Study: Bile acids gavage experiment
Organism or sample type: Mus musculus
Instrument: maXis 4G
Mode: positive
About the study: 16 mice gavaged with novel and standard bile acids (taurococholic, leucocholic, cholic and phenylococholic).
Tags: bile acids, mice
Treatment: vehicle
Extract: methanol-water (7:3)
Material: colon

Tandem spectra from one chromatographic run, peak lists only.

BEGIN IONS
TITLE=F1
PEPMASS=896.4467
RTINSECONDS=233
380.142 100
493.226 84
475.222 52
689.358 39
494.227 30
476.222 22
381.148 21
649.832 20
251.103 17
802.450 16
223.105 12
303.163 10
690.371 10
588.299 8
645.296 8
465.232 8
378.199 7
705.310 7
382.137 7
894.446 7
291.176 7
495.216 6
END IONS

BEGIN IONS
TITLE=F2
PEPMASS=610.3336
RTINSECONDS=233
301.069 100
463.122 43
302.071 17
464.126 12
END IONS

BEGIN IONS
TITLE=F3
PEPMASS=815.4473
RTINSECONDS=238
815.456 100
389.250 72
470.259 71
698.458 33
276.166 31
187.106 31
400.251 28
616.308 27
315.163 26
428.254 25
244.165 24
517.246 24
471.270 23
488.314 21
404.150 18
506.268 17
813.423 17
499.242 16
120.082 14
279.138 14
434.221 14
303.173 14
END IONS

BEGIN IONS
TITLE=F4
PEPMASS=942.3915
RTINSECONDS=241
942.399 100
643.256 42
572.220 41
756.340 33
501.181 23
855.412 23
644.255 15
930.312 13
757.344 13
388.096 13
473.188 12
573.223 12
369.125 12
856.406 12
815.291 8
502.176 7
931.316 7
857.410 4
940.548 4
645.252 4
701.235 4
940.485 3
END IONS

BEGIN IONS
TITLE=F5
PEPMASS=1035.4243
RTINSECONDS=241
1035.432 100
643.252 24
855.432 18
204.086 16
572.203 15
1033.459 14
1033.415 13
516.329 13
1033.519 13
388.099 12
305.170 11
327.201 10
844.917 10
758.362 9
854.070 9
581.324 9
954.488 9
573.220 9
501.180 9
888.312 9
217.077 8
1015.315 8
END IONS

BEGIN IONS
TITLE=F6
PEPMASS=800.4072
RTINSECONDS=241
373.205 100
203.102 77
345.212 65
472.273 56
260.123 45
242.112 42
175.109 39
724.395 27
454.268 26
374.206 21
585.357 18
130.089 18
270.180 17
136.076 16
725.402 15
346.213 13
201.119 13
245.123 12
157.097 12
272.159 11
356.202 10
375.205 10
END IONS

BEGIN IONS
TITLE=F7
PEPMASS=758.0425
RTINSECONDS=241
214.118 100
343.163 39
758.048 20
197.090 16
215.141 14
244.095 12
430.202 12
756.419 11
486.210 10
578.317 9
385.166 9
187.109 9
326.137 9
201.124 8
245.136 8
344.159 8
186.125 8
496.202 7
368.154 7
229.115 7
272.168 7
215.114 7
END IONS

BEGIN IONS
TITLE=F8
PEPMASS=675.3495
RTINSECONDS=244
348.143 100
313.106 91
215.136 69
187.143 67
310.213 55
295.096 55
197.126 51
328.225 25
465.223 25
86.098 25
216.140 21
169.129 18
673.281 18
349.149 16
331.116 16
129.105 16
353.098 15
201.119 13
185.165 13
213.157 13
200.150 12
296.095 12
END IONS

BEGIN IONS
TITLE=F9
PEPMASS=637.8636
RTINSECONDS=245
227.174 100
199.180 57
326.242 55
425.311 20
228.177 18
199.143 12
327.246 12
489.305 9
171.149 9
200.183 8
136.076 8
213.157 8
397.318 7
588.372 7
86.098 7
362.204 7
637.866 6
426.317 6
312.228 6
425.712 5
376.223 5
281.219 5
END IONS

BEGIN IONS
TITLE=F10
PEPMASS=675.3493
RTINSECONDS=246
333.178 100
263.136 37
451.198 30
465.217 28
313.105 26
314.171 26
673.336 26
171.148 25
673.276 25
675.349 23
229.149 21
295.099 20
187.145 20
215.138 20
243.131 20
673.234 20
213.158 19
310.125 18
367.205 18
199.180 18
334.186 18
348.143 17
END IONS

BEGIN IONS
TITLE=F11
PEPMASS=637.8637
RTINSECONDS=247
227.174 100
326.243 56
199.179 54
425.311 18
263.138 15
120.083 13
228.179 12
136.076 12
199.143 11
213.158 11
200.184 10
171.149 9
175.118 9
327.252 9
244.167 9
489.301 8
588.377 8
86.096 7
426.313 6
129.101 6
157.133 5
362.204 5
END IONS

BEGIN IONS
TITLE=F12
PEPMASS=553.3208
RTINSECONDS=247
157.098 100
217.132 66
129.102 55
256.167 55
493.271 46
245.134 34
358.208 33
211.141 24
199.179 20
201.119 20
245.115 18
246.131 18
346.201 18
215.136 17
218.144 17
425.742 16
328.216 15
426.248 13
148.117 13
131.076 12
110.073 12
324.165 12
END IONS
